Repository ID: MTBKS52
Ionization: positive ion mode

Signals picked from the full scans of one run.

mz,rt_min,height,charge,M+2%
100.012,13.17,1.6e1,-,-
143.963,13.18,4.3e1,-,-
115.965,13.18,3.2e1,-,-
223.988,13.18,1.6e1,-,-
140.999,13.19,3.1e1,-,-
117.962,13.19,1.5e1,-,-
128.947,13.19,1.2e1,-,-
182.966,13.23,3.0e1,-,-
435.252,13.24,3.0e1,-,-
417.237,13.26,4.5e1,-,-
243.887,13.26,2.9e1,-,-
142.990,13.26,1.2e1,-,-
338.277,13.27,2.6e1,-,-
457.232,13.28,3.9e1,-,-
113.965,13.28,2.8e1,-,-
165.989,13.29,2.1e1,-,-
861.452,13.29,1.3e1,-,-
178.991,13.29,1.1e1,-,-
491.171,13.30,2.2e1,-,-
101.507,13.30,1.3e1,-,-
895.414,13.32,1.6e1,-,-
141.985,13.34,4.5e1,-,-
182.967,13.34,2.8e1,-,-
156.985,13.34,1.5e1,-,-
130.965,13.34,1.2e1,-,-
896.446,13.34,1.1e1,-,-
223.990,13.36,1.8e1,-,-
353.266,13.37,3.8e1,-,-
263.241,13.37,1.5e1,-,-
241.886,13.38,1.5e1,-,-
142.991,13.38,1.5e1,-,-
156.991,13.39,1.5e1,-,-
117.963,13.39,1.4e1,-,-
140.994,13.39,3.4e1,-,-
338.281,13.39,1.5e1,-,-
101.009,13.39,1.2e1,-,-
137.965,13.40,1.7e1,-,-
457.235,13.41,1.8e1,-,-
110.017,13.42,2.6e1,-,-
112.517,13.43,3.1e1,-,-
